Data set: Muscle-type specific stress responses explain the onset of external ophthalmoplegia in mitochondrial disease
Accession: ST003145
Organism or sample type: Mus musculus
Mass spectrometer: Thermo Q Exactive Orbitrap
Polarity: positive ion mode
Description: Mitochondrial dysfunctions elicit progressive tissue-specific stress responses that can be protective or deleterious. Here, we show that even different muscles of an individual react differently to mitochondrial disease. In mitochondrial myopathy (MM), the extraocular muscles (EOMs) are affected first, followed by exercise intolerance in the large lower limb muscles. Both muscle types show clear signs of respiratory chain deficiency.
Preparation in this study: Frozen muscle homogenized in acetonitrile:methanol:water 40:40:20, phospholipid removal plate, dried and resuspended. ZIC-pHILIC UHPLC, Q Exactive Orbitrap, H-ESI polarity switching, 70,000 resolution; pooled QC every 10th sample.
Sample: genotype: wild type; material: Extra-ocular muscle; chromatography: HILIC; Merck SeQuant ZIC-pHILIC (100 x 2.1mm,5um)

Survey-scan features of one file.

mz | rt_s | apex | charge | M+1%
263.111 | 630 | 1.6e5 | - | -
156.138 | 630 | 1.6e5 | - | -
220.093 | 630 | 1.2e5 | - | -
259.140 | 630 | 1.1e5 | - | -
819.072 | 630 | 9.6e4 | - | -
194.104 | 631 | 8.7e5 | - | -
553.058 | 631 | 6.6e5 | - | -
225.054 | 631 | 4.9e5 | - | -
605.062 | 631 | 3.5e5 | - | -
550.062 | 631 | 3.2e5 | - | -
418.553 | 631 | 3.1e5 | - | -
264.053 | 631 | 2.7e5 | - | -
121.570 | 631 | 2.1e5 | - | -
219.098 | 631 | 1.6e5 | - | -
183.102 | 631 | 1.5e5 | - | -
313.545 | 631 | 1.2e5 | - | -
192.097 | 631 | 1.2e5 | - | -
719.057 | 632 | 1.2e6 | - | -
444.056 | 632 | 7.4e5 | - | -
58.065 | 632 | 2.5e5 | - | -
395.047 | 632 | 2.0e5 | - | -
450.047 | 632 | 2.0e5 | - | -
495.062 | 632 | 1.9e5 | - | -
276.192 | 633 | 1.2e6 | 1 | 15
285.047 | 633 | 1.1e6 | - | -
554.056 | 633 | 5.4e5 | - | -
205.118 | 633 | 3.1e5 | - | -
79.228 | 633 | 2.2e5 | - | -
56.050 | 633 | 2.1e5 | - | -
389.055 | 633 | 1.6e5 | - | -
344.041 | 633 | 1.5e5 | - | -
443.058 | 633 | 1.2e5 | - | -
209.987 | 633 | 1.1e5 | - | -
102.055 | 634 | 9.1e5 | - | -
336.053 | 634 | 7.7e5 | - | -
342.044 | 634 | 5.3e5 | - | -
216.087 | 634 | 4.8e5 | 1 | 15
223.092 | 634 | 3.5e5 | - | -
556.053 | 634 | 3.0e5 | - | -
198.124 | 634 | 1.9e5 | - | -
88.112 | 634 | 1.6e5 | - | -
312.547 | 634 | 1.5e5 | - | -
394.048 | 634 | 1.1e5 | - | -
79.672 | 634 | 1.1e5 | - | -
256.190 | 634 | 1.1e5 | - | -
181.038 | 636 | 7.4e5 | - | -
442.059 | 636 | 2.4e5 | - | -
188.092 | 636 | 2.3e5 | - | -
609.056 | 636 | 2.1e5 | - | -
89.071 | 636 | 1.2e5 | - | -
367.128 | 636 | 1.2e5 | - | -
230.042 | 636 | 1.1e5 | - | -
158.081 | 636 | 9.9e4 | - | -
340.047 | 637 | 1.2e6 | - | -
446.053 | 637 | 8.2e5 | 1 | 27
499.056 | 637 | 6.2e5 | 1 | 16
497.059 | 637 | 5.5e5 | 1 | 13
159.076 | 637 | 3.5e5 | - | -
256.081 | 637 | 2.7e5 | - | -
289.041 | 637 | 2.4e5 | - | -
255.097 | 637 | 2.2e5 | - | -
337.051 | 637 | 1.8e5 | - | -
606.061 | 637 | 1.7e5 | - | -
213.077 | 637 | 1.4e5 | - | -
178.071 | 637 | 1.4e5 | - | -
115.123 | 637 | 1.3e5 | - | -
78.784 | 637 | 1.0e5 | - | -
179.040 | 638 | 2.1e6 | - | -
338.050 | 638 | 1.5e6 | - | -
296.135 | 638 | 1.4e6 | 1 | 20
180.087 | 638 | 9.7e5 | - | -
278.125 | 638 | 8.3e5 | 1 | 18
225.087 | 638 | 7.1e5 | - | -
707.075 | 638 | 6.6e5 | - | -
313.142 | 638 | 6.5e5 | - | -
61.040 | 638 | 6.2e5 | - | -
191.103 | 638 | 5.8e5 | - | -
607.059 | 638 | 3.9e5 | - | -
391.053 | 638 | 3.7e5 | - | -
118.123 | 638 | 3.2e5 | - | -
420.550 | 638 | 2.4e5 | - | -
392.051 | 638 | 2.4e5 | - | -
192.066 | 638 | 2.2e5 | - | -
603.065 | 638 | 2.1e5 | - | -
230.104 | 638 | 1.9e5 | - | -
79.450 | 638 | 1.9e5 | - | -
421.548 | 638 | 1.8e5 | - | -
190.071 | 638 | 1.6e5 | - | -
187.108 | 638 | 1.6e5 | - | -
97.028 | 638 | 1.4e5 | - | -
231.098 | 638 | 1.3e5 | - | -
223.081 | 638 | 1.2e5 | - | -
60.081 | 638 | 1.2e5 | - | -
100.112 | 638 | 9.6e4 | - | -
195.080 | 639 | 9.6e5 | - | -
552.059 | 639 | 7.4e5 | - | -
283.050 | 639 | 6.6e5 | - | -
208.060 | 639 | 5.4e5 | - | -
56.050 | 639 | 5.4e5 | - | -
148.060 | 639 | 4.4e5 | - | -
555.055 | 639 | 3.9e5 | - | -
146.081 | 639 | 3.5e5 | - | -
233.113 | 639 | 2.4e5 | - | -
311.548 | 639 | 2.1e5 | - | -
238.071 | 639 | 2.0e5 | - | -
320.166 | 639 | 2.0e5 | - | -
88.064 | 639 | 1.6e5 | - | -
416.556 | 639 | 1.3e5 | - | -
168.123 | 639 | 1.3e5 | - | -
200.165 | 639 | 1.2e5 | - | -
170.058 | 640 | 1.2e6 | - | -
175.071 | 640 | 1.0e6 | - | -
551.061 | 640 | 4.9e5 | - | -
161.092 | 640 | 2.8e5 | - | -
417.554 | 640 | 2.3e5 | - | -
84.044 | 640 | 2.0e5 | - | -
171.096 | 640 | 1.6e5 | - | -
214.180 | 640 | 1.4e5 | - | -
145.050 | 640 | 1.4e5 | - | -
712.067 | 641 | 4.3e5 | - | -
393.050 | 641 | 3.7e5 | - | -
71.037 | 641 | 3.5e5 | - | -
121.063 | 641 | 3.0e5 | - | -
660.062 | 641 | 2.8e5 | - | -
435.054 | 641 | 2.5e5 | - | -
366.549 | 641 | 2.4e5 | - | -
163.071 | 641 | 1.8e5 | - | -
321.129 | 641 | 1.5e5 | - | -
183.035 | 641 | 1.3e5 | - | -
79.227 | 641 | 1.3e5 | - | -
168.961 | 641 | 1.2e5 | - | -
275.036 | 643 | 1.8e6 | - | -
206.048 | 643 | 1.4e6 | - | -
58.065 | 643 | 7.9e5 | - | -
247.140 | 643 | 5.2e5 | - | -
345.078 | 643 | 2.3e5 | - | -
299.258 | 643 | 2.0e5 | - | -
109.069 | 643 | 1.7e5 | - | -
244.191 | 643 | 1.3e5 | - | -
132.065 | 644 | 1.5e6 | - | -
258.132 | 644 | 8.9e5 | - | -
258.151 | 644 | 6.1e5 | - | -
258.066 | 644 | 5.3e5 | - | -
86.096 | 644 | 4.8e5 | - | -
257.670 | 644 | 3.0e5 | - | -
60.081 | 644 | 2.7e5 | - | -
364.551 | 644 | 1.8e5 | - | -
124.999 | 645 | 1.7e6 | - | -
258.000 | 645 | 7.9e5 | - | -
336.087 | 645 | 7.9e5 | - | -
258.136 | 645 | 7.5e5 | - | -
166.086 | 645 | 3.5e5 | - | -
240.099 | 645 | 2.1e5 | - | -
58.065 | 646 | 1.0e6 | - | -
64.526 | 646 | 9.0e5 | - | -
515.213 | 646 | 8.9e5 | - | -
164.107 | 646 | 6.3e5 | - | -
198.097 | 647 | 2.1e6 | - | -
104.107 | 647 | 1.2e6 | - | -
174.087 | 647 | 8.8e5 | - | -
605.172 | 647 | 5.6e5 | - | -
58.064 | 647 | 5.2e5 | - | -
338.155 | 647 | 4.7e5 | - | -
249.055 | 647 | 4.2e5 | - | -
136.062 | 648 | 1.2e6 | - | -
245.080 | 648 | 1.2e6 | - | -
98.984 | 648 | 7.1e5 | - | -
284.106 | 648 | 5.1e5 | - | -
59.073 | 648 | 3.2e5 | - | -
150.095 | 650 | 9.1e5 | - | -
332.561 | 650 | 8.1e5 | - | -
664.114 | 650 | 6.8e5 | - | -
508.139 | 650 | 6.4e5 | - | -
87.044 | 651 | 7.0e5 | - | -
268.103 | 651 | 5.8e5 | - | -
343.164 | 652 | 6.9e5 | - | -
69.045 | 652 | 5.8e5 | - | -
75.100 | 652 | 4.5e5 | - | -
57.045 | 653 | 1.1e6 | - | -
80.964 | 653 | 5.5e5 | - | -
295.026 | 654 | 1.2e6 | - | -
562.081 | 654 | 8.6e5 | - | -
55.672 | 654 | 3.3e5 | - | -
127.019 | 655 | 1.9e6 | - | -
145.044 | 655 | 1.5e6 | - | -
751.093 | 655 | 1.5e6 | - | -
252.034 | 655 | 1.0e6 | - | -
454.093 | 655 | 9.7e5 | - | -
55.673 | 655 | 7.2e5 | - | -
757.149 | 657 | 1.5e6 | - | -
57.045 | 658 | 2.0e6 | - | -
115.050 | 659 | 1.1e6 | - | -
129.021 | 659 | 7.4e5 | - | -
433.105 | 660 | 1.1e6 | - | -
763.203 | 660 | 9.7e5 | - | -
769.258 | 661 | 1.6e6 | - | -
57.045 | 662 | 1.8e6 | - | -
361.165 | 662 | 1.6e6 | - | -
650.298 | 662 | 1.5e6 | - | -
439.160 | 662 | 1.5e6 | - | -
